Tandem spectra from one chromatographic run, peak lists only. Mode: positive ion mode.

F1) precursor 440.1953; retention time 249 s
145.029 (22%)
177.056 (100%)
178.059 (15%)
231.175 (6%)
252.187 (6%)
308.070 (11%)
365.287 (16%)
401.304 (11%)
402.310 (10%)
440.195 (7%)

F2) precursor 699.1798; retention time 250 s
80.054 (30%)
89.058 (81%)
102.067 (31%)
133.085 (100%)
144.075 (27%)
146.095 (35%)
177.115 (92%)
199.125 (28%)
221.141 (65%)
265.167 (24%)

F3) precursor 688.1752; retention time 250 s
87.046 (28%)
89.060 (60%)
102.068 (26%)
124.085 (17%)
131.069 (18%)
133.086 (100%)
168.106 (29%)
175.097 (18%)
177.113 (63%)
221.138 (31%)

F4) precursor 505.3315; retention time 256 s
89.057 (8%)
102.066 (5%)
124.079 (6%)
133.083 (9%)
166.088 (6%)
177.107 (12%)
207.049 (4%)
232.126 (6%)
503.319 (5%)
505.329 (100%)

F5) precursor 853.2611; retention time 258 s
87.042 (19%)
89.058 (58%)
117.089 (18%)
124.081 (35%)
133.084 (100%)
146.092 (22%)
155.097 (19%)
177.110 (43%)
199.122 (25%)
265.161 (26%)

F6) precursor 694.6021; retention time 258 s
80.054 (23%)
89.058 (82%)
102.067 (21%)
124.079 (36%)
133.084 (100%)
146.092 (26%)
155.098 (20%)
177.110 (66%)
199.124 (24%)
221.136 (28%)

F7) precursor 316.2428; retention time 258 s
85.027 (27%)
86.028 (2%)
144.099 (3%)
149.058 (8%)
155.140 (4%)
257.175 (9%)
302.037 (2%)
314.228 (2%)
314.263 (2%)
316.243 (100%)

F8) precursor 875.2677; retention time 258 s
89.057 (63%)
102.066 (17%)
117.085 (25%)
124.079 (41%)
133.083 (100%)
155.094 (18%)
177.111 (74%)
199.121 (26%)
221.133 (49%)
243.148 (35%)

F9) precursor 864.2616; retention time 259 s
89.057 (60%)
117.089 (40%)
131.071 (21%)
133.085 (100%)
177.109 (86%)
199.119 (29%)
219.108 (18%)
221.136 (27%)
243.146 (20%)
265.159 (31%)

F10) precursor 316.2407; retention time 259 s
85.026 (28%)
85.100 (1%)
144.100 (3%)
149.055 (5%)
155.139 (5%)
157.081 (1%)
257.170 (8%)
258.171 (3%)
314.229 (2%)
316.241 (100%)

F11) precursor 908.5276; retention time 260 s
89.057 (51%)
124.078 (26%)
133.084 (100%)
155.098 (18%)
177.108 (48%)
221.134 (38%)
243.146 (27%)
265.156 (16%)
353.209 (16%)
907.004 (16%)

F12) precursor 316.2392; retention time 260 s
85.025 (22%)
85.096 (1%)
105.027 (2%)
149.025 (1%)
149.056 (3%)
150.058 (1%)
155.139 (2%)
257.164 (10%)
314.267 (1%)
316.239 (100%)

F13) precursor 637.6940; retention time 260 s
80.052 (18%)
87.041 (19%)
89.057 (88%)
102.064 (26%)
124.077 (35%)
133.082 (100%)
146.089 (26%)
155.095 (25%)
177.107 (62%)
221.132 (33%)

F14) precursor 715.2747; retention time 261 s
80.052 (30%)
87.041 (23%)
89.057 (59%)
124.077 (28%)
133.080 (100%)
168.102 (24%)
177.107 (45%)
212.129 (22%)
297.113 (23%)
583.237 (24%)

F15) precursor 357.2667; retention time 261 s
85.025 (5%)
109.096 (9%)
135.111 (11%)
147.113 (5%)
149.126 (7%)
159.110 (5%)
161.126 (7%)
175.138 (7%)
195.131 (9%)
357.266 (100%)

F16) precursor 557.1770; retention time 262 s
80.051 (32%)
89.056 (93%)
102.063 (35%)
124.075 (51%)
133.080 (100%)
144.071 (19%)
146.087 (29%)
155.093 (16%)
177.105 (47%)
221.131 (21%)

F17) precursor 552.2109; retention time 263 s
80.053 (33%)
89.056 (75%)
102.065 (38%)
124.076 (50%)
133.081 (100%)
146.088 (29%)
155.094 (30%)
177.105 (55%)
413.222 (33%)
529.197 (56%)

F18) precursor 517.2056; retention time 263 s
80.053 (27%)
89.057 (47%)
102.063 (31%)
124.076 (39%)
133.082 (100%)
142.934 (88%)
144.072 (32%)
146.087 (24%)
177.105 (42%)
517.201 (46%)

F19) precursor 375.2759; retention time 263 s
133.099 (15%)
147.115 (14%)
158.987 (15%)
173.069 (13%)
175.140 (14%)
177.156 (14%)
329.139 (20%)
355.232 (13%)
357.266 (100%)
358.270 (28%)

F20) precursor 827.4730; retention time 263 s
80.051 (19%)
89.057 (100%)
131.065 (20%)
133.082 (88%)
168.100 (19%)
177.106 (83%)
190.116 (25%)
199.118 (37%)
221.138 (25%)
243.136 (30%)

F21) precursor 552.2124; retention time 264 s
89.057 (63%)
102.065 (37%)
124.077 (40%)
133.084 (61%)
146.089 (29%)
395.213 (35%)
413.224 (55%)
493.176 (33%)
511.188 (30%)
529.201 (100%)

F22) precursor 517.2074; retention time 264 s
80.053 (48%)
89.056 (95%)
102.065 (59%)
124.077 (49%)
133.082 (100%)
142.934 (90%)
168.105 (23%)
177.105 (53%)
221.127 (28%)
517.207 (46%)

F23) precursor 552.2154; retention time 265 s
89.057 (35%)
102.064 (18%)
124.077 (24%)
133.082 (62%)
177.106 (23%)
413.224 (43%)
493.178 (19%)
511.189 (24%)
529.200 (100%)
530.204 (35%)

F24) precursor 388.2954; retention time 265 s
85.027 (12%)
101.024 (6%)
111.115 (5%)
144.090 (6%)
199.142 (7%)
207.173 (5%)
281.692 (6%)
356.181 (12%)
386.271 (9%)
388.294 (100%)

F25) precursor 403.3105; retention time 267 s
129.087 (7%)
145.098 (7%)
187.142 (6%)
239.171 (7%)
241.186 (7%)
349.276 (6%)
367.291 (11%)
385.299 (100%)
386.301 (23%)
403.311 (42%)

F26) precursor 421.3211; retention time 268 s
129.088 (18%)
145.097 (9%)
161.128 (10%)
215.170 (9%)
257.181 (11%)
367.294 (18%)
385.297 (100%)
386.301 (36%)
403.308 (24%)
404.317 (13%)

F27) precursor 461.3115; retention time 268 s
161.125 (8%)
192.096 (6%)
229.096 (6%)
235.156 (6%)
299.128 (5%)
312.187 (6%)
339.026 (6%)
386.031 (5%)
447.544 (5%)
461.315 (100%)

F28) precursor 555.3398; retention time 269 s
89.055 (9%)
124.079 (8%)
133.083 (11%)
355.255 (100%)
356.257 (23%)
357.270 (13%)
373.264 (63%)
374.267 (21%)
529.198 (14%)
530.208 (11%)

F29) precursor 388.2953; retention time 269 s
85.026 (34%)
109.097 (4%)
207.170 (4%)
225.159 (5%)
311.209 (7%)
349.041 (4%)
371.246 (10%)
373.267 (6%)
386.278 (11%)
388.296 (100%)

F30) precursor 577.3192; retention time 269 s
80.053 (10%)
89.058 (16%)
102.068 (15%)
124.078 (35%)
133.082 (19%)
190.118 (9%)
431.269 (14%)
465.248 (11%)
574.320 (9%)
577.320 (100%)

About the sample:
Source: Homo sapiens
Mass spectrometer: impact
Preparation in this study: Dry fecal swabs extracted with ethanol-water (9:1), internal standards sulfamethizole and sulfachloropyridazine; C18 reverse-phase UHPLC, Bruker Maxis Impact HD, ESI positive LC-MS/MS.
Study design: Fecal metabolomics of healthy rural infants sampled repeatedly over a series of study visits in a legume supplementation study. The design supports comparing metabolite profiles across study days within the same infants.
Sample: extract: ethanol-water (9:1); clinical group: healthy; time: day 2; method: C18 reverse phase, ESI positive, Maxis Impact HD; material: feces
Title: Malawi Legume Study
